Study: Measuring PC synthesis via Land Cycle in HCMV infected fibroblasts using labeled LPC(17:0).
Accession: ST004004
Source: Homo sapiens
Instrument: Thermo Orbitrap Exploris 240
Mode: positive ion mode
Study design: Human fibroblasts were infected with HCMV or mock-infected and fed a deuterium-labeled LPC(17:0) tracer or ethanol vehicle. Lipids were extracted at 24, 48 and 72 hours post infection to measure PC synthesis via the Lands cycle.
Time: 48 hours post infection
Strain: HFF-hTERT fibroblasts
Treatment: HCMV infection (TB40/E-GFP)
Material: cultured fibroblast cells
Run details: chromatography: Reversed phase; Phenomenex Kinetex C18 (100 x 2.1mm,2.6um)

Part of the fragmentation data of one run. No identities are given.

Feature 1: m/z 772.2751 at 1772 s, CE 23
  m/z (Th)  Rel. Int.
---------------------
  463.4123        999
  111.0477        981
  681.3212        933
  191.1313        908
  297.2054        851
  511.3722        840
  336.2602        828
  392.1548        828
  289.1454        814
  333.7943        749

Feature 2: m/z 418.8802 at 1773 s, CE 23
  m/z (Th)  Rel. Int.
---------------------
  367.7122        999
  300.2104        967
  277.8178        959
  136.9860        921
  350.3046        905
  121.1306        903
  311.6721        886
  411.1931        869
  229.2441        868
  284.0596        811

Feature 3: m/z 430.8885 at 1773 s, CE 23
  m/z (Th)  Rel. Int.
---------------------
  361.0255        999
  233.0556        588
  293.8426        528
  343.0142        513
   63.9239        498
  197.1059        475

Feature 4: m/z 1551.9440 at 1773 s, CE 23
  m/z (Th)  Rel. Int.
---------------------
 1044.1617        999
  271.4922        911
  417.6424        853
  223.6578        852
  245.5068        773

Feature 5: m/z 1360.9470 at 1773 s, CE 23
  m/z (Th)  Rel. Int.
---------------------
 1061.1945        999
 1103.4891        945
  413.9398        898
  325.8191        865
  246.1499        825

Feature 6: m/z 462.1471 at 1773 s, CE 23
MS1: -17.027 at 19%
  m/z (Th)  Rel. Int.
---------------------
  448.7888        999
  307.0253        877
  119.1536        864
   89.0092        825
  130.0855        819
   91.9532        739
  330.1704        722

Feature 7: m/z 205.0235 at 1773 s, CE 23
  m/z (Th)  Rel. Int.
---------------------
  205.0232        999
   88.9781        198
  202.0656        158
  129.0811         94

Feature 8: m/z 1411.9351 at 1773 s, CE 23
  m/z (Th)  Rel. Int.
---------------------
  260.7880        999
  589.2866        979
 1143.9377        969
 1141.8762        952
 1408.4160        915
  622.6183        906
  289.0459        902
  844.9568        899
  482.0118        883
  238.8108        880
  190.2464        879
  497.2773        859
  272.8645        780

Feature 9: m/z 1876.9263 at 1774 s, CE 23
  m/z (Th)  Rel. Int.
---------------------
  202.0889        999
  542.8188        646
  325.9297        603
 1443.9102        602
  925.2590        582
  189.8007        538
  679.6021        530
  184.7443        523

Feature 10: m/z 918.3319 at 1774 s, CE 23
  m/z (Th)  Rel. Int.
---------------------
  690.9639        999
  669.1912        940
  622.3669        925
  220.9732        793
  248.0837        770
  174.9322        743

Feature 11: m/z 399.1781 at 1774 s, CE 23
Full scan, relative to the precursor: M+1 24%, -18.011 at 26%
  m/z (Th)  Rel. Int.
---------------------
  399.1779        999
  107.7296         24
  163.8905         24
  127.7923         23
   80.2332         23
  102.3138         23
  125.3567         22
   89.4772         21
  178.1643         21

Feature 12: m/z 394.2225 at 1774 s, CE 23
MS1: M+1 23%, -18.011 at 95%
  m/z (Th)  Rel. Int.
---------------------
  392.3792        999
  275.7916        958
   85.0245        896
  138.1495        847
  141.1873        844

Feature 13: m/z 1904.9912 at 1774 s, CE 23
  m/z (Th)  Rel. Int.
---------------------
  202.0889        999
  839.0489        610
 1774.9108        610
 1382.2231        594
 1177.0471        586
  681.0078        577
  239.2961        574
  928.8152        564
 1374.8500        563
  329.4762        544
  180.9353        542
  639.8003        539
  296.0112        531
  183.7473        505
  237.0305        501

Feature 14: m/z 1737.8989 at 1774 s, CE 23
  m/z (Th)  Rel. Int.
---------------------
  202.0887        999
 1492.5765        601
  611.3135        573
  663.3495        552
  158.0011        505

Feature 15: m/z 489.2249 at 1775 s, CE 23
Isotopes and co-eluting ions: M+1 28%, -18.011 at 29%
  m/z (Th)  Rel. Int.
---------------------
  489.2251        999
  117.0218         72
   78.9461         65
  461.5051         61
  365.1802         58
  196.7722         58
  116.1197         55

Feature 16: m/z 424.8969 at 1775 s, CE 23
  m/z (Th)  Rel. Int.
---------------------
  202.0890        999
  398.8912        573
  203.0708        464

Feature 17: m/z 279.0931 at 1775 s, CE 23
  m/z (Th)  Rel. Int.
---------------------
  279.0935        999
  142.9795        272
   53.9966        260
   80.9477        258
   50.9276        232
  134.8438        231
  216.0788        212

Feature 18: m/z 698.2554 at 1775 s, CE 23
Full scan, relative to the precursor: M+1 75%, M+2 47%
  m/z (Th)  Rel. Int.
---------------------
  295.1029        999
  239.0951        939
  369.1224        938
  221.0841        554
  648.3844        392
  138.0979        388
   80.9481        382
  562.8877        337

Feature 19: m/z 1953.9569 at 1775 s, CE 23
  m/z (Th)  Rel. Int.
---------------------
  202.0890        999
  155.4600        668
  547.5812        661
 1350.8079        646
  234.1185        622
 1905.7106        598
  380.1657        586

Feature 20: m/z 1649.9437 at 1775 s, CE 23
  m/z (Th)  Rel. Int.
---------------------
  901.8464        999
  534.0793        874
 1124.1410        844
 1204.3302        832
  938.9392        801
  521.5101        782
  153.8965        746

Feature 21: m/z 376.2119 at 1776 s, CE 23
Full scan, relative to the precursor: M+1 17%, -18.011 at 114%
  m/z (Th)  Rel. Int.
---------------------
  202.0889        999
  211.9973        602
   77.8989        581
  253.7216        559
  200.0742        503
  198.0092        473

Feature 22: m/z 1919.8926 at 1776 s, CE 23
  m/z (Th)  Rel. Int.
---------------------
  202.0887        999
 1397.0648        799
  397.4296        783
  606.7617        693
  238.3949        615
  397.4762        610

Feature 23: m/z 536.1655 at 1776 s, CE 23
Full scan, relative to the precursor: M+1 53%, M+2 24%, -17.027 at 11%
  m/z (Th)  Rel. Int.
---------------------
  299.0621        999
  415.0364        572
  503.1089        413
  124.0451        259
  281.0514        247
   56.9414        233
  495.0368        227
  163.1182        218
  218.8685        210
  103.8645        202
   98.9850        199
   84.0192        181

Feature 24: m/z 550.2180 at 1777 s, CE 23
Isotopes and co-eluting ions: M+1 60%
  m/z (Th)  Rel. Int.
---------------------
  169.7953        999
  194.7997        950
  134.0333        826
  136.9964        821

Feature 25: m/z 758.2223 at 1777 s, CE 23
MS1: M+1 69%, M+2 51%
  m/z (Th)  Rel. Int.
---------------------
  299.0617        999
  503.1073        675
  429.0882        626
  415.0361        485
  355.0703        414
  359.0283        371
  281.0513        300
  239.0951        273
  221.0840        210
  149.0450        148
  341.0181        101
  167.0555         99
  202.0888         81
  225.0433         72
  758.2238         69
  295.1033         69
   91.0574         50
   80.9478         48
  208.1847         42

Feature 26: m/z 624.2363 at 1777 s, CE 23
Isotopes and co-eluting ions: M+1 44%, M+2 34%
  m/z (Th)  Rel. Int.
---------------------
  239.0944        999
  295.1036        951
  221.0844        846
  207.2336        604
  369.1215        563
  355.0736        543
  455.3071        529

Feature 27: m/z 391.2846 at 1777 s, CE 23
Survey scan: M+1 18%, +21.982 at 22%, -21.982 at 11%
  m/z (Th)  Rel. Int.
---------------------
  346.0843        999
  190.0903        955
  247.7419        943
  270.9723        888
  309.1025        888

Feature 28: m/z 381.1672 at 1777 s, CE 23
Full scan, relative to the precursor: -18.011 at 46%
  m/z (Th)  Rel. Int.
---------------------
  381.1671        999
  202.0656         96
  345.2913         66
  188.7823         62
  276.7307         59
   55.0864         56
   59.0789         56
   94.9016         55
  215.0714         50

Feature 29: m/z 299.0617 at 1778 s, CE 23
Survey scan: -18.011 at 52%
  m/z (Th)  Rel. Int.
---------------------
  299.0621        999
  200.1760        527
  225.1275        453
  202.0065        419

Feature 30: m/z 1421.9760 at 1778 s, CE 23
  m/z (Th)  Rel. Int.
---------------------
 1421.9785        999
  459.7870        277
  379.2480        262
  944.4092        246
  408.0383        239
  207.9333        237
  312.0361        230
  303.1986        216

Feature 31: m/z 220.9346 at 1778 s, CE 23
  m/z (Th)  Rel. Int.
---------------------
   90.9767        999
   55.9099        132
  102.9730        121

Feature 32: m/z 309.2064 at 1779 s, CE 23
  m/z (Th)  Rel. Int.
---------------------
  290.8711        999
  130.1068        961
  257.2318        855
  221.9137        854
  189.8366        849
  226.9946        797
  127.0909        785

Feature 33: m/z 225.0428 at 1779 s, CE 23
  m/z (Th)  Rel. Int.
---------------------
  225.0430        999
  207.1155        306
  107.9189        298

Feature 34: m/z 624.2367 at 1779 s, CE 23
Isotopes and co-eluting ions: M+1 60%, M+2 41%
  m/z (Th)  Rel. Int.
---------------------
  462.4087        999
   91.0673        994
  335.1116        963
  255.1063        948
  242.0786        936
   92.0289        926
  308.8714        807

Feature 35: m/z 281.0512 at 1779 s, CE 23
  m/z (Th)  Rel. Int.
---------------------
  281.0509        999
  134.0207        723
  162.0841        713

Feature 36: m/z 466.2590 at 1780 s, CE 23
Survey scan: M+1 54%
  m/z (Th)  Rel. Int.
---------------------
  411.8159        999
  168.1973        862
  220.8557        795
  251.9619        788

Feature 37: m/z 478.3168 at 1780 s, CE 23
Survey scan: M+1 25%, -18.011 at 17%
  m/z (Th)  Rel. Int.
---------------------
  130.0385        999
  124.4307        902
  444.6137        887
  157.4471        865
  112.0165        860
  170.3571        843
  184.5333        829

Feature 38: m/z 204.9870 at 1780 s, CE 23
  m/z (Th)  Rel. Int.
---------------------
  204.9868        999
   88.9782        158
  121.9211        101
  154.8128         86

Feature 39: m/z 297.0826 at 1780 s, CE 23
  m/z (Th)  Rel. Int.
---------------------
  202.0656        999
   63.9975        487
  149.9574        482
  199.1835        463
  293.9212        420

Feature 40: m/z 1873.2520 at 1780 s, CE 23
  m/z (Th)  Rel. Int.
---------------------
  187.7803        999
 1409.1930        892
  487.5840        807
 1235.4987        773
  882.2266        758
 1014.6943        744
  280.2028        730
  197.0508        729
  179.1249        717
  278.2327        658

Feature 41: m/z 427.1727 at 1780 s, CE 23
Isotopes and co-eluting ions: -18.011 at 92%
  m/z (Th)  Rel. Int.
---------------------
  427.1715        999
  242.9045        210
  140.1397        210
   58.0621        204
   63.9583        195
  160.0877        191
   84.9421        190
  187.9185        189
   76.9279        188

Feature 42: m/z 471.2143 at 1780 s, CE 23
  m/z (Th)  Rel. Int.
---------------------
  471.2144        999
  202.0657        370
  199.9503        237
   74.9660        235
  329.9997        229
  282.2582        221
  293.1822        221
   88.9252        211
  319.6694        210
  462.0184        208
  108.0276        199

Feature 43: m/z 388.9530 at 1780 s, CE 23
  m/z (Th)  Rel. Int.
---------------------
  250.2234        999
  107.0826        891
   54.0353        845
  306.8926        816
   65.0598        756

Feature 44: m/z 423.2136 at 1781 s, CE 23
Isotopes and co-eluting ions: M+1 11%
  m/z (Th)  Rel. Int.
---------------------
  423.2139        999
  203.0854        545
  363.9092         95
   84.9823         86
   52.9481         85
  399.8512         84
   51.9961         83
  134.9533         81

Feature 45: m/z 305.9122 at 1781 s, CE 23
  m/z (Th)  Rel. Int.
---------------------
  195.7496        999
   54.7671        976
  110.3062        940
  191.0287        893
   59.8409        881
  119.6553        840
  180.0829        819
  206.4982        816
   81.8529        786

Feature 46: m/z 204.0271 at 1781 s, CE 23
  m/z (Th)  Rel. Int.
---------------------
  204.0268        999
  202.0657        334
   82.0478        188
  147.9293        168
   52.9174        162
  130.9787        150

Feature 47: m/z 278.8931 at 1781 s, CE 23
  m/z (Th)  Rel. Int.
---------------------
  128.9342        999
  195.1037        938
  262.1045        855
  111.1329        796

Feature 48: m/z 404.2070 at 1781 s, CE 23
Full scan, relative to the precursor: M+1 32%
  m/z (Th)  Rel. Int.
---------------------
  349.9788        999
   60.1540        988
  129.5454        949
  216.4601        927
   81.5390        894
  214.4388        893
  212.7630        885
   95.7103        856

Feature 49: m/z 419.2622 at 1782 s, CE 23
  m/z (Th)  Rel. Int.
---------------------
  152.8717        999
  161.0688        969
  312.6673        937
  398.6924        896
  161.0811        830

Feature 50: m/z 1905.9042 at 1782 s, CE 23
  m/z (Th)  Rel. Int.
---------------------
  202.0889        999
 1595.6606        707
 1278.6500        692
  286.2444        655
  296.5095        653
 1531.4983        629
  208.7411        604
  240.8580        602
  838.2122        598
  230.0800        574
  290.0549        547
  973.0439        543
  256.3149        504

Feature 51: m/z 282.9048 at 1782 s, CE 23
  m/z (Th)  Rel. Int.
---------------------
  202.0656        999
  149.1263        925
  253.9149        696
